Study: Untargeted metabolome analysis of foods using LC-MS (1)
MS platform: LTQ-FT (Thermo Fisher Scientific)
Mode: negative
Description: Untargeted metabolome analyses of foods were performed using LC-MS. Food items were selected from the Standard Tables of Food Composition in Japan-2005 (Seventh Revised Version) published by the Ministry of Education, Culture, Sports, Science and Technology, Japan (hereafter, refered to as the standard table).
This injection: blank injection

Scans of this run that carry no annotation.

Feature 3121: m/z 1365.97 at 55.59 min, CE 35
1307.70/100

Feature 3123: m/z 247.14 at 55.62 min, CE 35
229.11/100

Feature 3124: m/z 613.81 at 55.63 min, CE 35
221.00/14; 320.28/25; 374.81/14; 403.55/5; 468.90/21; 497.25/13; 498.18/28; 509.23/5; 509.96/18; 518.20/21; 522.67/8; 539.04/8; 540.20/25; 544.91/12; 545.70/34; 555.53/10; 558.78/25; 559.79/4; 562.22/49; 567.61/78; 568.26/6; 569.17/27; 571.51/47; 579.24/10; 581.45/12; 590.45/21; 593.00/23; 593.83/10; 595.31/100; 596.40/77

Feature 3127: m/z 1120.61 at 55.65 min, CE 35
852.45/30; 935.20/27; 1023.71/17; 1102.33/28; 1112.29/100

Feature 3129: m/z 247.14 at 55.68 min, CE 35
229.14/100

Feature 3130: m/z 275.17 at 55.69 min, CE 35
231.10/8; 257.15/100

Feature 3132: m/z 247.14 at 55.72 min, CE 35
229.21/100

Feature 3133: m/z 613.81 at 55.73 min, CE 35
243.14/8; 249.21/9; 333.13/34; 386.20/26; 447.04/10; 467.15/15; 492.45/12; 496.16/9; 509.40/79; 517.06/7; 546.14/62; 547.82/25; 550.98/23; 553.66/38; 554.31/22; 557.12/10; 565.98/38; 567.86/100; 568.73/33; 569.46/35; 581.38/12; 586.70/56; 594.84/73; 595.64/74; 605.43/21

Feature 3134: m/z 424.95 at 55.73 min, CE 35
126.94/8; 253.05/18; 254.93/11; 297.09/7; 301.05/7; 327.08/17; 329.46/29; 337.08/19; 339.10/11; 342.97/14; 349.36/6; 350.27/17; 355.08/18; 362.24/12; 364.23/13; 379.23/18; 379.98/13; 380.81/94; 381.46/13; 383.40/7; 387.03/12; 388.02/15; 389.01/9; 394.29/28; 402.95/8; 406.36/51; 407.06/100; 408.34/10; 408.99/13; 415.33/23; 417.12/20

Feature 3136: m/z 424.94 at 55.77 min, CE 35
127.93/6; 216.79/17; 224.99/9; 236.74/14; 244.35/12; 266.96/10; 285.12/8; 286.36/5; 295.11/13; 307.49/8; 322.13/12; 329.22/13; 335.44/23; 340.93/4; 342.94/5; 351.18/11; 352.07/5; 353.32/8; 365.50/8; 370.42/13; 377.83/10; 379.07/33; 380.04/9; 381.27/13; 382.52/11; 387.26/13; 388.84/34; 390.12/18; 395.14/44; 407.04/100; 415.92/12

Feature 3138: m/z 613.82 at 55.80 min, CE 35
223.10/43; 287.36/13; 319.37/25; 325.25/47; 369.26/8; 395.89/33; 427.73/30; 446.45/22; 463.96/6; 486.19/12; 499.20/36; 508.67/26; 516.98/38; 518.06/8; 524.86/8; 529.17/12; 537.39/5; 539.62/47; 552.19/50; 555.25/32; 567.33/17; 568.08/41; 569.48/46; 577.51/16; 585.25/16; 590.37/44; 594.98/60; 595.81/100; 596.70/5; 604.37/9; 613.70/65

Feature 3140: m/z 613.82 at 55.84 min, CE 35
265.34/12; 290.94/23; 293.30/21; 403.59/49; 456.14/82; 465.98/82; 482.25/60; 494.23/27; 512.90/24; 518.28/21; 530.00/37; 532.15/34; 549.88/26; 550.50/15; 567.37/79; 568.23/39; 569.84/26; 571.15/93; 575.93/20; 590.92/25; 595.93/100; 604.92/59

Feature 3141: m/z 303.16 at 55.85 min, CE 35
259.06/4; 267.28/11; 285.18/100

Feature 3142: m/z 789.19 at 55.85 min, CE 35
327.12/5; 626.25/13; 677.41/19; 704.43/11; 706.53/20; 709.05/9; 720.85/14; 724.97/7; 733.44/6; 743.13/4; 753.00/6; 761.10/5; 765.34/31; 770.60/100; 771.49/28; 773.62/17; 789.43/8

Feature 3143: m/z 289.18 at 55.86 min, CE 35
245.24/5; 253.26/6; 271.20/100

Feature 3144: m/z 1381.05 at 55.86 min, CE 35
1336.96/75; 1380.99/100

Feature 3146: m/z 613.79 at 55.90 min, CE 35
348.90/26; 351.18/24; 395.37/8; 405.89/38; 424.26/27; 426.84/22; 435.74/26; 447.10/25; 467.32/14; 476.23/37; 511.34/37; 524.08/18; 526.92/15; 533.69/28; 549.93/34; 557.36/49; 559.96/28; 566.92/59; 567.69/29; 569.32/26; 585.04/21; 594.86/97; 596.14/100; 604.96/29

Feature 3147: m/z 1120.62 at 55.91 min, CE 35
1075.23/100; 1098.13/7; 1106.88/19

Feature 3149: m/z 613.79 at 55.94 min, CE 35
250.01/16; 287.46/12; 354.27/23; 451.26/13; 492.91/19; 517.86/27; 546.22/64; 567.32/72; 568.14/29; 570.12/15; 577.69/36; 580.54/21; 581.18/100; 591.24/18; 595.40/86; 596.23/100; 601.09/35; 604.26/13

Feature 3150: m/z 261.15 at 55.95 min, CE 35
215.03/7; 217.07/7; 243.18/100

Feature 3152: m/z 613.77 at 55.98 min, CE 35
269.30/9; 305.10/7; 327.30/8; 341.28/10; 343.36/36; 377.53/8; 442.72/16; 443.86/11; 451.33/39; 485.14/38; 497.40/19; 502.92/14; 517.07/13; 518.30/16; 520.94/24; 527.79/11; 531.02/12; 531.70/53; 552.28/11; 568.91/77; 581.69/16; 585.20/29; 587.09/61; 595.13/100; 596.00/53; 597.17/55; 603.01/22; 604.07/45; 613.80/11

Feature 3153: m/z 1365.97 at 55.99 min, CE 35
1205.96/45; 1347.26/25; 1356.39/100

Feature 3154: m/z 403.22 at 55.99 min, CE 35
146.82/5; 182.94/4; 201.19/8; 243.35/6; 257.22/10; 275.22/21; 289.17/7; 307.04/16; 310.99/6; 332.41/4; 349.36/6; 355.08/6; 357.26/54; 359.00/12; 367.45/19; 385.17/100; 386.00/18

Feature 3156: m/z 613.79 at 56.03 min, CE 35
267.14/8; 269.25/9; 281.44/16; 337.00/9; 378.23/4; 408.20/10; 472.10/9; 476.97/9; 516.29/5; 517.08/8; 545.00/28; 550.24/6; 551.68/24; 559.13/7; 567.10/51; 567.91/15; 569.42/8; 573.94/11; 576.88/37; 581.31/20; 586.14/9; 591.50/8; 592.85/20; 595.55/100; 596.28/27; 613.98/5

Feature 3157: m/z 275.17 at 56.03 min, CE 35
230.98/5; 257.19/100

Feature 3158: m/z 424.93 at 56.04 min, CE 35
251.11/14; 293.29/11; 321.22/5; 325.14/8; 329.24/15; 336.39/12; 339.14/7; 340.18/8; 344.14/14; 346.22/14; 353.35/9; 360.89/4; 363.29/8; 364.17/5; 377.83/30; 379.25/28; 381.10/16; 388.34/8; 389.23/10; 406.81/100

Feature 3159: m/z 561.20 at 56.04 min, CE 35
297.20/12; 406.93/21; 438.12/9; 466.17/14; 475.54/23; 492.98/11; 499.58/32; 501.05/19; 506.95/47; 514.96/41; 515.71/34; 516.69/12; 517.42/15; 518.41/30; 520.01/51; 521.39/50; 522.97/100; 538.84/19; 542.80/88; 544.96/17; 545.85/18; 552.14/65; 553.06/59

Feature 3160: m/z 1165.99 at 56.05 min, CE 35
672.40/14; 844.18/20; 905.97/11; 927.56/6; 1006.10/100; 1039.66/29; 1132.40/19; 1147.18/13; 1147.97/20

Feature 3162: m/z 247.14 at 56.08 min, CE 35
229.10/100

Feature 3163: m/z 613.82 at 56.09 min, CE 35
234.88/17; 275.06/13; 310.80/41; 325.14/31; 395.38/14; 411.21/12; 428.25/15; 447.69/15; 463.39/57; 467.28/42; 494.97/27; 516.15/30; 528.03/26; 530.08/30; 537.37/25; 545.07/38; 549.79/27; 552.85/49; 567.09/78; 567.89/38; 569.35/14; 571.27/20; 595.00/55; 596.06/100; 605.55/55

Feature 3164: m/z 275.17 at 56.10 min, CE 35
231.00/5; 257.25/100

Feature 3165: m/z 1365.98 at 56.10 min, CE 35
1311.72/100

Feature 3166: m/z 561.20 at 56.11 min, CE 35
391.47/9; 401.23/9; 420.22/11; 447.40/14; 464.06/9; 471.20/11; 489.27/32; 493.19/37; 499.77/13; 501.40/53; 502.76/10; 511.56/7; 514.98/99; 518.03/29; 523.26/14; 542.54/92; 543.40/100; 545.04/17; 552.47/31

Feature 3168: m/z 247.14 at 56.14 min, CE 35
229.14/100

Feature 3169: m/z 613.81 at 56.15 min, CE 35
243.90/24; 297.91/36; 311.94/37; 403.94/21; 427.19/14; 490.93/42; 499.47/11; 509.89/26; 513.14/20; 516.89/14; 517.81/7; 523.96/20; 529.22/37; 535.81/8; 545.14/33; 549.27/24; 552.31/47; 553.37/46; 566.80/100; 567.87/68; 568.78/18; 569.41/8; 577.82/13; 585.58/11; 590.25/20; 590.95/34; 595.46/84; 596.23/43; 597.14/11; 604.16/14; 614.05/53

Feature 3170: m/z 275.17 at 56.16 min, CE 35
257.18/100

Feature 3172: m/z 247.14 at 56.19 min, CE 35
229.10/100

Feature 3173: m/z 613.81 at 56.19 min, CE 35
245.66/5; 301.10/7; 304.21/22; 312.08/19; 313.67/27; 332.33/28; 369.16/19; 387.07/16; 415.42/12; 442.23/7; 469.21/10; 499.56/67; 501.52/6; 516.95/95; 518.08/16; 524.15/11; 525.08/64; 551.31/11; 564.93/50; 566.95/100; 567.86/11; 569.10/13; 571.10/12; 591.78/26; 594.81/31; 595.79/37; 597.23/28; 598.12/7; 604.43/33; 606.65/12; 611.09/12

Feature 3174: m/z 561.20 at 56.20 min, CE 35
410.16/5; 415.26/14; 425.36/11; 464.31/8; 470.94/5; 483.02/8; 493.13/6; 501.13/10; 514.34/11; 515.21/38; 516.68/37; 524.09/20; 525.48/22; 542.66/100; 543.70/28; 560.80/10

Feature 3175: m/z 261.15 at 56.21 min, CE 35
214.98/5; 243.15/100; 245.06/5
